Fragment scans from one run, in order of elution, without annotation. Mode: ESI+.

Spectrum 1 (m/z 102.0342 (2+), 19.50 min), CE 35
60.9584 100, 79.0184 60, 56.9655 47, 97.0079 44, 88.0236 31, 74.0970 26, 67.5105 21, 76.5158 12, 74.0606 12, 120.0236 12, 58.0658 9, 99.5314 9, 70.0132 9, 90.5263 5, 84.0450 4, 73.4700 4, 59.0611 4, 159.8874 4, 78.9975 4, 120.0325 4, 73.4102 3, 76.6928 3, 98.4425 3, 72.0814 3, 68.7103 3

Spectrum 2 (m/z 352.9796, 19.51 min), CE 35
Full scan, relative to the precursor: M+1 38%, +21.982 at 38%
215.2177 100, 192.9894 95, 211.0000 71, 234.0161 70, 216.0052 70, 239.0214 28, 215.2303 24, 326.8856 17, 165.9338 12, 93.9417 11, 258.9417 11, 128.0428 10, 159.9434 10, 146.0862 10

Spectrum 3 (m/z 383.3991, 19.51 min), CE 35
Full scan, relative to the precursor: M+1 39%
266.9574 100, 290.9248 62, 267.9577 46, 308.9355 40, 248.9461 37, 282.9346 36, 160.8767 33, 289.9741 30, 68.0584 27, 227.0073 26, 349.0344 25, 98.1102 25, 65.0725 25, 178.0151 22

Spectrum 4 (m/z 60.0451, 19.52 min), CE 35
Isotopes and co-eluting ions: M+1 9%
60.0451 100, 60.0644 52, 60.0581 18

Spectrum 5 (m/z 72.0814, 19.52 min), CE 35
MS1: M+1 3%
72.0815 100, 55.0550 13, 57.0581 5, 56.0502 1

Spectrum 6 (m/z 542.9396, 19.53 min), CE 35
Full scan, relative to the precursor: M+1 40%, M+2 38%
291.9603 100, 250.9782 97, 273.9969 78, 290.9599 71, 446.8851 65, 365.7431 51, 237.1567 49, 252.1425 49, 65.0344 48, 146.1727 46, 331.0417 46, 210.0010 45

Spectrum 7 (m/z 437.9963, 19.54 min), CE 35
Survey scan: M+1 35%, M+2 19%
274.9586 100, 219.8944 62, 326.8866 19, 310.1971 18, 253.8151 17, 291.1522 17, 375.8860 16, 332.1468 16, 258.0866 14, 202.1962 14, 253.9199 14, 217.1969 14, 54.9151 13, 67.0961 12

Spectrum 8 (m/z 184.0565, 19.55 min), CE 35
156.0078 100, 137.9973 91, 161.0406 70, 117.0511 51, 179.0239 50, 155.0068 44, 135.0616 40, 161.0133 32, 136.9965 32, 136.0455 31, 118.0352 29, 179.0512 27, 143.0303 22, 161.0585 16, 143.0486 15, 178.0227 9, 119.9873 9, 100.0248 8, 160.0119 7, 154.0101 6, 138.0428 5, 184.0564 5, 119.9949 4, 135.9996 4, 120.0327 4, 99.0407 4, 140.0663 3

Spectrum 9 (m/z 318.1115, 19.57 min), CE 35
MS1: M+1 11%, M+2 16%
313.1064 100, 295.0958 79, 290.0904 71, 248.0436 46, 254.0329 24, 270.0641 20, 272.0796 19, 230.0330 16, 288.0749 15, 318.1117 14, 272.0434 13, 268.0485 10, 219.0170 8, 286.0590 8, 218.8266 7, 201.0066 6, 293.0801 3

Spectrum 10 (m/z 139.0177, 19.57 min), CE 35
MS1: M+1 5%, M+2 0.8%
56.9655 100, 116.0020 16, 97.9917 13, 134.0123 13, 64.9931 5, 88.0257 5, 83.0905 5

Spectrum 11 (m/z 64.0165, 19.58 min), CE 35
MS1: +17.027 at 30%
58.0879 100

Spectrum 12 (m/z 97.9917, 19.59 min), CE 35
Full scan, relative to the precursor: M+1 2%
56.9655 100

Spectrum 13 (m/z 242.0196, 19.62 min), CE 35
195.9877 100, 213.9984 84, 219.0039 46, 218.9664 33, 237.0146 32, 194.9866 22, 212.9978 21, 150.9764 8, 151.9770 6, 133.9666 5, 218.0027 4, 236.0122 4, 174.9928 4, 226.9716 4, 174.9561 4, 197.0436 4, 61.9138 4, 169.9890 4, 55.9864 4, 54.0109 3

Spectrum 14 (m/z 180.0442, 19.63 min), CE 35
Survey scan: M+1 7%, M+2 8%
134.9988 100, 153.0093 95, 176.0253 55, 158.0148 35, 116.9885 9

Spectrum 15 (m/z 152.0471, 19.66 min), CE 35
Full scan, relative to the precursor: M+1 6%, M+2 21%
152.0472 100, 59.0737 21, 58.0659 17, 129.0202 1, 147.0306 1, 129.0149 1

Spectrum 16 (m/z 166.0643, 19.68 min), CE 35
143.0301 100, 100.0247 81, 102.0223 56, 120.0326 39, 118.0351 38, 120.0143 28, 161.0407 26, 82.0143 22, 143.0482 13, 84.0119 11, 161.0587 10, 102.0040 9, 138.0247 7, 138.0430 7, 125.0198 5, 125.0379 3

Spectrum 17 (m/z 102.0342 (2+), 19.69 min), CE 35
60.9584 100, 79.0184 69, 88.0237 53, 56.9655 48, 97.0080 39, 74.0969 20, 67.5106 20, 76.5158 19, 74.0607 19, 58.0658 9, 120.0236 8, 90.5263 8, 120.0327 6, 70.0132 6, 59.0610 6, 99.5315 5, 84.0448 5, 67.5535 5, 63.3135 4, 73.4161 4, 167.6645 4, 60.0563 4, 78.9687 3, 59.9600 3, 64.8556 3, 135.5218 3, 80.8428 3, 54.8518 3

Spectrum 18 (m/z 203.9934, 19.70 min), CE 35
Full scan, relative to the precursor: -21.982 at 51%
154.9979 100, 178.0140 61, 173.0088 30, 180.9087 13, 198.9194 11, 178.0226 8, 136.9873 7, 136.9967 6, 69.0291 5, 180.9393 5, 82.0919 5, 198.9891 4

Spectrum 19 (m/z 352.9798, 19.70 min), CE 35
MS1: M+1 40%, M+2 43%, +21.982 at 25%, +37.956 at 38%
215.2185 100, 210.9998 73, 192.9893 73, 216.0054 64, 234.0155 45, 239.0214 30, 215.2317 19, 79.1048 10, 268.7839 9, 113.0664 9, 53.0109 9, 51.0005 9, 65.0373 9

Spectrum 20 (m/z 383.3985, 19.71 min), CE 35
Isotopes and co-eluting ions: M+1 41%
266.9575 100, 290.9241 81, 248.9467 58, 223.2794 58, 289.9264 54, 380.7589 53, 308.9346 42, 267.9575 36, 249.9479 32, 65.9788 30, 186.1649 30, 64.9381 30, 99.0130 24

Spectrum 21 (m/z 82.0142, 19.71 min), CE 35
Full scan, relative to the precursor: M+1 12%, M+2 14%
71.0297 100, 80.0349 24, 82.0143 7, 62.0245 4, 77.0088 4, 58.9985 4

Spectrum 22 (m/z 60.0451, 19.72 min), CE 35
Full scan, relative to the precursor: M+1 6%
60.0451 100, 60.0644 51, 60.0581 17

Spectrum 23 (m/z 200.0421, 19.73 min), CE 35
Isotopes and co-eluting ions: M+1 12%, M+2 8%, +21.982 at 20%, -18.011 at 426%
177.0262 100, 159.0157 54, 154.0101 54, 135.9998 45, 194.9866 17, 150.9763 14, 152.9740 14, 200.0424 12, 134.9990 11, 153.0094 11, 134.0127 10, 135.9924 9, 117.9812 9, 132.9659 9, 134.9635 9, 182.0315 8, 159.0089 7, 176.0254 7, 176.9805 7, 158.0149 5, 178.0047 5, 159.0620 5, 74.0970 5, 153.9725 5, 99.9710 5, 176.9888 4, 157.8066 4, 123.8354 4

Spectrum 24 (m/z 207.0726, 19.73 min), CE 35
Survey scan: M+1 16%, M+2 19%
143.0301 100, 100.0247 28, 161.0408 18, 118.0353 15, 120.0144 13, 198.9710 12, 166.0463 12, 184.0455 8, 81.8743 7, 54.0031 7, 171.9834 7, 200.7788 6, 56.0549 6

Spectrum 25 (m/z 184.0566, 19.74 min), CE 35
156.0079 100, 137.9974 83, 161.0408 73, 179.0239 52, 117.0512 44, 155.0069 40, 135.0616 38, 136.9966 36, 118.0352 33, 161.0134 33, 136.0457 30, 179.0513 24, 143.0301 21, 161.0592 15, 178.0231 13, 143.0483 11, 100.0249 10, 119.9876 7, 154.0104 7, 138.0429 6, 136.0000 5, 184.0565 5, 160.0124 5, 60.9584 4, 118.9862 3

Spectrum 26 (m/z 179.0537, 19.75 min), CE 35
115.0118 100, 133.0220 88, 62.9824 14, 173.7994 10, 55.9981 10

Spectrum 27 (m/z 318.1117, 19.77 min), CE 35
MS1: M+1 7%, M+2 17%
313.1062 100, 295.0957 77, 290.0903 69, 248.0436 41, 254.0328 28, 270.0642 19, 288.0745 18, 272.0796 15, 272.0437 14, 318.1121 13, 230.0330 12, 268.0491 9, 219.0168 8, 201.0067 7, 220.0760 5, 286.0596 4, 277.0858 3

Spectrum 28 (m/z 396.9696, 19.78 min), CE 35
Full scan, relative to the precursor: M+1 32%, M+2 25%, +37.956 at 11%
216.0050 100, 192.9893 89, 210.9995 55, 234.0160 39, 239.0211 35, 370.8974 30, 226.9895 23, 326.8854 22, 272.9848 20, 58.0873 20, 160.8236 19, 291.7602 18, 65.0472 18, 108.0623 18, 114.0110 18, 271.9231 18, 168.8295 18, 112.0452 17

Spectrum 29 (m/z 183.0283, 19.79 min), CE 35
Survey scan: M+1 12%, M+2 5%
155.0067 100, 136.9963 82, 178.0227 52, 160.0122 32, 154.0099 5, 118.9860 4, 135.9996 3, 153.0094 3, 110.0715 3

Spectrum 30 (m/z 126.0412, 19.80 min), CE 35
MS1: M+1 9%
102.0222 100, 103.0256 82, 101.0253 76, 120.0326 76, 121.0150 75, 121.0358 62, 119.0356 45, 85.0514 19, 103.0192 15, 120.0143 13, 121.0294 11, 84.9272 7, 100.0244 7, 80.1014 7, 101.9242 6

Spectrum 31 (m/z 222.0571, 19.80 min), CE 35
176.0253 100, 199.0415 28, 194.0357 8, 158.0149 6, 166.0861 4, 181.0308 4, 175.9919 4, 119.0492 3

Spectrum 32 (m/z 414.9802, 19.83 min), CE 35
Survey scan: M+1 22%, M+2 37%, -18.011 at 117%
251.9798 100, 119.0857 66, 344.8838 32, 210.9643 23, 227.0168 23, 404.0359 21, 356.0697 20, 65.0308 19, 55.9378 18, 240.0470 18, 114.1050 18, 80.8711 18, 55.9926 18, 98.8530 17

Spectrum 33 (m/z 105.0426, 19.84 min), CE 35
95.0497 100, 88.0422 79

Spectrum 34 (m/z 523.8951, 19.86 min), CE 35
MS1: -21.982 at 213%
218.8481 100, 272.9615 86, 299.2812 21, 78.0852 21, 127.1435 21, 364.3922 20, 405.9271 20, 243.0335 18, 64.9544 16

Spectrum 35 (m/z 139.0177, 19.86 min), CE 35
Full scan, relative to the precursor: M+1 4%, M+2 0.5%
56.9655 100, 116.0020 22, 97.9917 21, 134.0122 8, 60.0140 7, 131.9909 6, 59.9180 6

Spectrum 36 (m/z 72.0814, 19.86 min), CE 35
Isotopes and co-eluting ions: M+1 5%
72.0814 100, 55.0550 13, 57.0581 4, 56.0502 1

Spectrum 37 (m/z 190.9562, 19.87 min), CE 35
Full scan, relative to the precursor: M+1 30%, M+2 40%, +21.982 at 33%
190.9562 100, 117.0737 4, 87.0836 4, 143.1020 3, 90.9663 3

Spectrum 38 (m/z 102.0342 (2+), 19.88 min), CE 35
60.9584 100, 79.0184 56, 97.0080 47, 56.9655 41, 88.0236 30, 67.5106 19, 74.0970 15, 74.0606 14, 120.0238 11, 76.5157 9, 58.0658 9, 120.0327 6, 90.5263 5, 59.0609 5, 84.0450 5, 58.5052 4, 99.5316 3, 73.4197 3

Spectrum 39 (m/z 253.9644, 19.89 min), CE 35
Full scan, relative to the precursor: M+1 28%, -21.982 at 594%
212.9383 100, 230.9487 92, 248.9468 61, 231.0763 14, 253.9646 9, 157.0949 4

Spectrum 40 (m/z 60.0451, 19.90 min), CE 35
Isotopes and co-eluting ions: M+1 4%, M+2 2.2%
60.0451 100, 60.0644 52, 60.0581 18

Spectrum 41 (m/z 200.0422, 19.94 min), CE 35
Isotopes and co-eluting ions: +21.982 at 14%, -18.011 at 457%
177.0264 100, 159.0155 63, 135.9997 62, 154.0103 59, 194.9866 32, 150.9764 24, 152.9740 17, 134.9989 16, 176.0254 14, 132.9661 13, 200.0422 11, 134.0125 10, 135.9917 8, 168.9871 8, 153.0095 8, 176.9801 8, 159.0612 7, 134.9632 7, 173.9919 7, 117.9812 7, 151.9772 6, 176.9886 6, 113.1074 6, 64.9264 5, 177.0717 5

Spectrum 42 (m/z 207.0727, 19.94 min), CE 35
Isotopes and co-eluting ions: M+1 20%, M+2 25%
143.0301 100, 161.0403 44, 100.0247 36, 118.0351 22, 166.0460 15, 179.0060 11, 190.9896 8, 71.0099 8, 58.0720 8, 60.0399 8

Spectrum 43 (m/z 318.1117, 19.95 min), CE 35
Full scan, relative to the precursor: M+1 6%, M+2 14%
313.1062 100, 290.0903 79, 295.0956 79, 248.0434 49, 254.0330 26, 270.0643 21, 272.0796 20, 230.0329 18, 288.0744 17, 318.1115 15, 272.0433 15, 219.0170 10, 268.0482 9, 201.0064 7, 286.0595 5

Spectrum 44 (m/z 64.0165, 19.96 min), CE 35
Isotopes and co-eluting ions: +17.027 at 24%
62.7898 100

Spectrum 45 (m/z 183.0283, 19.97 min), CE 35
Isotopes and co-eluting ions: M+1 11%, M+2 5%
155.0068 100, 136.9963 85, 178.0227 51, 160.0122 33, 118.9859 5, 154.0101 4, 135.9997 4, 153.0093 4, 183.0281 4

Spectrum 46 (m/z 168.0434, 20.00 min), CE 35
145.0277 100, 102.0223 80, 120.0327 60, 163.0382 35, 122.0119 31, 168.0438 13, 140.0222 12, 84.0119 9, 125.0382 6, 163.0202 5, 143.0485 4, 101.0256 4, 104.0017 4

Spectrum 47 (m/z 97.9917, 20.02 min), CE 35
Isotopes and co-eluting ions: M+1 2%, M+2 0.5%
56.9655 100

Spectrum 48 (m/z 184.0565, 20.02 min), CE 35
156.0077 100, 137.9972 94, 161.0406 76, 179.0237 53, 117.0511 47, 135.0614 39, 155.0067 37, 136.0455 36, 118.0350 32, 136.9964 30, 179.0510 28, 161.0134 26, 143.0299 25, 143.0485 15, 161.0588 15, 178.0227 12, 119.9876 10, 100.0247 10, 160.0128 9, 154.0101 8, 138.0430 7, 184.0562 6, 120.0326 6, 179.0696 5, 135.9995 5, 119.9948 5, 104.1074 4, 140.0671 4

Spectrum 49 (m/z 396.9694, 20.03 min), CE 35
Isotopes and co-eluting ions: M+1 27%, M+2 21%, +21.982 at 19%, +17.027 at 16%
192.9892 100, 216.0055 79, 210.9999 61, 370.8978 39, 234.0159 37, 239.0216 27, 274.9591 24, 227.0137 23, 288.2403 21, 199.2349 20, 58.0205 20, 65.9742 20, 131.9291 19

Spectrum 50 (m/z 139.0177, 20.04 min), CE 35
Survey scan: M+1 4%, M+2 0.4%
56.9656 100, 97.9917 27, 116.0021 25, 127.8667 15, 134.0124 13, 83.9186 9, 115.1462 9, 96.0548 9, 83.8798 8

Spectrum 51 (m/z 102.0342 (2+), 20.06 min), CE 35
60.9584 100, 79.0185 63, 97.0080 52, 56.9655 46, 88.0237 35, 74.0970 22, 67.5105 20, 74.0606 16, 120.0240 11, 90.5263 10, 76.5158 10, 120.0324 9, 58.5053 7, 58.0659 7, 99.5314 6, 70.0132 5, 84.0448 5, 84.0811 4, 59.0611 4, 70.7484 4, 191.0921 3, 68.0443 3, 52.4974 3, 65.2815 3

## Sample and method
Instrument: Q Exactive
Sample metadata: method: HILIC positive mode DDA; material: standard mix of compounds in water; run type: standard; sample source: Standards; chromatography: HILIC; SeQuant ZIC- pHILIC (150 x 2.1mm,5um)
Dataset: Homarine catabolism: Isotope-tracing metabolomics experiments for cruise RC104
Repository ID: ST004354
